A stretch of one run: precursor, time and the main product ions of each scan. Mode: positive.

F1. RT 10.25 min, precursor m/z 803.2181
87.0426 23
783.5381 12
783.8776 13
799.6243 17
800.5616 31
800.6314 14
800.8908 28
801.2323 24
801.5544 28
803.2180 100

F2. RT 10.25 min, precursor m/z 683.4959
87.0423 40
117.0898 40
175.1323 52
337.1027 52
338.1061 40
365.1353 70
366.1377 100
409.2689 46
621.4207 37
679.4670 48

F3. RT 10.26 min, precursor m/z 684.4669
81.0289 74
87.0431 64
117.0890 100
267.1770 62
305.8736 81
389.2519 68
496.3285 57
563.3728 61
621.4236 59
679.4692 87

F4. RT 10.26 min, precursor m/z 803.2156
87.0444 19
117.0916 9
258.1583 10
783.8675 9
799.5642 12
800.5529 23
800.8810 17
801.2427 27
801.5703 38
803.2184 100

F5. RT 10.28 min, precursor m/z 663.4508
81.0300 13
327.0742 37
383.1402 45
439.2049 43
495.2651 66
496.2689 17
551.3282 42
552.3259 23
607.3934 36
663.4561 100

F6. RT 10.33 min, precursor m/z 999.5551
337.1046 100
338.1071 21
685.4305 15
686.4387 9

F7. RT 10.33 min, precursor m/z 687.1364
685.1498 3
685.4352 100
687.1374 77

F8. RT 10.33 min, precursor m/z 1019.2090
563.3749 2
679.4618 2
737.4937 3
1015.1895 2
1015.7037 3
1016.2251 13
1016.7346 12
1017.2310 7
1017.6816 20
1019.2087 100

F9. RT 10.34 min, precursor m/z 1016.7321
87.0425 58
505.3377 29
679.4604 40
737.5006 42
795.5417 36
853.5911 50
854.5955 29
911.6300 44
1015.2119 51
1016.7355 100

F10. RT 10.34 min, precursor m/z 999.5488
337.1036 100
338.1064 19
685.4355 19
686.4346 8

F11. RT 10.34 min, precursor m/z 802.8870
87.0423 8
117.0898 5
175.1352 5
409.2632 6
496.8372 5
799.5956 6
800.5524 7
800.8829 12
801.2359 13
802.8870 100

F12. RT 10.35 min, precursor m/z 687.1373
175.1330 3
267.1768 3
438.2881 3
447.2944 3
679.4610 4
685.1534 5
685.4358 90
687.1378 100

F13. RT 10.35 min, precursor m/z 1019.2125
87.0426 3
621.4174 2
679.4622 3
795.5424 2
1015.7041 2
1016.2314 10
1016.7340 11
1017.2365 8
1017.6865 13
1019.2097 100

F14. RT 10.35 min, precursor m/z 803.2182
87.0425 6
117.0897 5
525.3517 6
799.5704 5
800.5521 9
800.6110 4
800.8808 10
801.2343 18
801.5654 21
803.2211 100

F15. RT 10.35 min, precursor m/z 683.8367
117.0897 76
439.2059 62
447.2942 95
467.3063 64
505.3372 80
563.3796 68
621.4126 76
663.4507 100
664.4545 62
679.4595 75

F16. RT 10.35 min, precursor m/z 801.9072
87.0443 55
117.0901 88
215.1488 43
438.2842 46
467.8180 43
496.3255 64
621.4186 52
795.5425 72
799.6025 39
801.9055 100

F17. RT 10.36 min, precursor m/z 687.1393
117.0894 3
267.1764 3
447.2896 2
467.3095 3
505.3362 2
563.3790 2
679.4623 4
685.1533 4
685.4370 59
687.1389 100

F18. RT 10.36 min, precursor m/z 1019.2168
621.4253 3
679.4594 2
737.5052 2
795.5450 3
853.5866 2
1016.2302 8
1016.7278 11
1017.2334 6
1017.6979 9
1019.2114 100

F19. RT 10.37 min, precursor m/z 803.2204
87.0418 4
438.7908 4
796.2534 5
799.5779 6
799.8854 4
800.5504 7
800.8919 5
801.2464 18
801.5753 21
803.2249 100

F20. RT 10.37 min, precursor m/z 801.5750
101.0949 31
117.0898 27
409.2701 23
467.3062 42
583.4012 23
612.4305 31
737.4991 23
795.5366 24
799.6343 22
801.5684 100

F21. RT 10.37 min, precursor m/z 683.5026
117.0896 100
267.1778 62
365.1360 68
366.1427 77
409.2659 68
438.2874 90
447.2943 76
663.4583 68
679.4639 90
680.4584 63

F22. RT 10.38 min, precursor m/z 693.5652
229.1424 2
325.2194 3
353.2644 2
563.3758 2
679.4601 2
690.4586 7
690.9819 3
691.4604 15
691.7951 7
693.5642 100

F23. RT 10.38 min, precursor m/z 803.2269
87.0442 11
496.3285 5
679.4590 5
737.5067 5
795.5477 7
800.5482 9
800.8897 5
801.2357 23
801.5704 22
803.2241 100

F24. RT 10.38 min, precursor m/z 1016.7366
87.0413 18
117.0892 21
447.2933 20
621.4183 19
679.4617 39
737.5010 33
795.5493 26
853.6071 22
1015.2263 17
1016.7366 100

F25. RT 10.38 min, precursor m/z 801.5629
101.0949 62
117.0911 64
447.2891 60
505.3335 66
583.3979 59
621.4135 56
797.5489 68
799.5637 70
799.6308 100
799.9053 63

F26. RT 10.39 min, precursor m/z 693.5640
87.0432 2
117.0887 1
175.1339 2
690.4633 2
690.7878 2
690.9772 2
691.1586 1
691.4670 9
691.8013 3
693.5653 100

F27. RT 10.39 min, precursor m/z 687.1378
267.1781 3
305.8721 3
438.2923 3
447.2937 3
563.3803 3
621.4187 4
679.4642 3
685.1484 3
685.4375 44
687.1393 100

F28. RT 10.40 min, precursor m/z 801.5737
87.0416 45
117.0904 49
175.1324 49
331.2315 46
447.2939 62
686.8085 39
795.5427 38
796.5725 58
799.9098 49
801.5688 100

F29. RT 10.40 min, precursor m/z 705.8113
81.0326 6
200.1201 4
365.1346 100
366.1381 22
554.3722 5
686.8004 9
687.1345 15
687.4713 10
702.5370 4
705.8158 48

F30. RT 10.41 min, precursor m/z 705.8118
117.0910 5
365.1355 100
366.1395 19
503.3264 5
686.8046 19
687.1443 14
687.4707 8
702.5452 5
704.1586 9
705.8118 58

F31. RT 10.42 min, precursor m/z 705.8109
81.0301 9
214.1316 5
267.1789 5
365.1375 100
366.1378 21
686.8062 21
687.1390 11
687.4656 6
704.1479 15
705.8069 60

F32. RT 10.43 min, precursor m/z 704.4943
87.0411 8
157.1221 9
247.8330 11
302.2119 8
365.1348 100
366.1350 11
524.3407 7
687.1509 8
702.5269 11
704.4877 17

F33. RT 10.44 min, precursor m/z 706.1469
87.0425 13
365.1346 88
366.1410 22
686.8005 14
687.1409 10
687.4794 9
703.8211 15
704.1472 12
704.4875 17
706.1451 100

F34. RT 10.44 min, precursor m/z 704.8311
81.0306 7
87.0426 11
117.0908 10
325.2175 8
365.1368 100
366.1406 11
380.2604 7
686.8096 7
687.1363 7
704.8329 15

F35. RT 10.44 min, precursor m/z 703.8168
101.0956 11
117.0919 18
186.1215 12
244.1635 13
365.1345 100
366.1418 28
699.9789 11
700.4838 11
701.5380 11
703.8251 14

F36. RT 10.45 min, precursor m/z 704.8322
87.0421 20
244.1686 12
267.1752 9
365.1356 100
366.1383 18
503.3161 7
687.1386 11
702.4989 11
703.1801 10
704.8305 16

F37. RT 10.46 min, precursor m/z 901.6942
284.2662 7
365.1319 7
559.5145 39
560.5222 15
897.6741 8
897.9553 10
898.6443 7
899.6131 23
899.9614 55
901.6957 100

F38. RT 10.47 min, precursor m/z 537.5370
281.2958 17
282.2795 100
283.2810 19
299.3060 24
300.3098 4
537.5366 87

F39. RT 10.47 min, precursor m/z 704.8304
87.0433 17
99.0782 10
117.0925 12
267.1767 15
325.2164 11
365.1352 100
366.1383 23
409.2719 8
702.4996 13
704.8248 15

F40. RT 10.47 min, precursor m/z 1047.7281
87.0425 9
117.0913 5
313.2002 4
737.5189 4
1023.6951 4
1044.2257 9
1044.7369 25
1045.2440 20
1045.7700 9
1047.7227 100

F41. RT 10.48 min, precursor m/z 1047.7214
87.0433 10
969.6646 3
1024.2010 5
1024.7020 5
1044.2303 9
1044.7228 27
1045.1428 5
1045.2379 29
1045.7552 10
1047.7205 100

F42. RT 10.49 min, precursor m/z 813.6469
87.0472 5
175.1331 5
283.2666 4
791.5247 5
809.6437 5
810.5638 5
810.7071 5
811.6102 7
812.0510 13
813.6409 100

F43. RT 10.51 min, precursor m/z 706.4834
81.0300 5
87.0417 6
117.0892 4
365.1348 26
366.1397 5
703.8203 5
704.1462 9
704.4909 10
704.8242 8
706.4828 100

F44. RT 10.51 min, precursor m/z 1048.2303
87.0431 11
1023.6902 4
1024.1936 6
1044.2313 15
1044.7217 21
1045.2422 20
1045.7557 16
1046.2544 9
1046.7046 82
1048.2301 100

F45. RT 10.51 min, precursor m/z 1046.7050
87.0422 11
621.4240 4
853.5811 4
1023.6935 9
1024.2075 5
1025.2203 4
1043.2313 5
1044.2235 20
1044.7201 27
1046.7036 100

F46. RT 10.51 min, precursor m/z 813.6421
117.0880 3
153.1358 3
175.1354 5
283.2616 4
503.3089 3
706.8051 3
810.6054 3
811.5757 6
812.0580 4
813.6393 100

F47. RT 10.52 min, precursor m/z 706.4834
87.0424 5
99.0785 5
117.0890 5
305.8694 5
365.1361 20
703.8134 6
704.1528 9
704.4881 9
704.8293 11
706.4843 100

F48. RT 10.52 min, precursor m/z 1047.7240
87.0423 9
795.5394 3
1023.6909 3
1024.1979 3
1024.6895 3
1044.2290 16
1044.7330 14
1045.2510 17
1045.7493 15
1047.7238 100

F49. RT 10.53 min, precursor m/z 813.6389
85.0997 2
87.0429 3
284.2658 5
515.8418 3
809.6210 3
811.5708 3
811.7678 3
811.9684 3
812.0933 3
813.6427 100

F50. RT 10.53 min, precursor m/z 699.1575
87.0420 55
117.0883 51
175.1320 47
186.1238 45
380.2453 42
389.2585 42
438.2889 56
505.3300 42
696.1368 66
696.4718 100

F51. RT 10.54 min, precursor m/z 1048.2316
81.0301 3
87.0422 4
1024.2054 6
1044.2235 8
1044.7296 7
1045.2407 13
1045.7476 15
1046.2620 9
1046.7056 48
1048.2279 100

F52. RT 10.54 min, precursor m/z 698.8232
81.0288 61
87.0433 50
117.0890 98
186.1252 54
247.8328 72
273.1832 45
389.2487 47
438.7890 48
696.4662 100
696.7940 55

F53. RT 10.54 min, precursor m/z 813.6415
117.0876 4
153.1389 4
283.2635 5
796.5486 3
810.5499 3
810.5850 4
810.6234 7
811.6105 7
812.0718 3
813.6390 100

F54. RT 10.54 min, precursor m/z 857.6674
99.0787 6
273.1878 5
283.2639 7
284.2679 7
438.2769 7
554.3715 8
803.2264 13
803.5507 6
853.6055 6
857.6674 100

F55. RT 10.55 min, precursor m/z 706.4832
117.0899 4
175.1322 4
365.1344 14
366.1400 3
438.2859 3
447.2914 3
679.4601 3
704.4965 7
704.8322 8
706.4837 100

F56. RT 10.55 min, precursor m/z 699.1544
87.0417 46
117.0893 100
175.1345 78
233.1732 41
247.8285 45
389.2474 47
438.2933 42
505.3357 67
525.3538 46
696.4756 66

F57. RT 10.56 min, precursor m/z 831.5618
87.0461 7
166.0939 8
309.2784 16
763.4425 7
763.5652 100
764.5726 46
765.5759 9
766.5964 8
829.5896 7
829.6383 11

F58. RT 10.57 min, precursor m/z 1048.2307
87.0429 2
679.4559 2
737.5045 2
1044.2252 7
1044.7288 7
1045.2531 12
1045.7515 14
1046.2509 11
1046.7059 35
1048.2299 100

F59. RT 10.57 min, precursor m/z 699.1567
117.0905 100
175.1318 84
186.1235 71
389.2499 62
438.2893 82
447.2927 73
467.3113 69
505.3379 74
563.3765 75
679.4557 77

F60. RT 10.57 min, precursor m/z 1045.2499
87.0432 21
99.0805 16
117.0911 24
175.1329 20
447.2946 22
505.3370 15
737.5015 27
853.5854 17
1024.1962 21
1045.2480 100

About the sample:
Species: Homo sapiens
Acquired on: maXis
Study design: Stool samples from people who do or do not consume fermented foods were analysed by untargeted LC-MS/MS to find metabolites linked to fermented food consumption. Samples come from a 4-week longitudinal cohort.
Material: feces
Dataset: Danone fermentation study
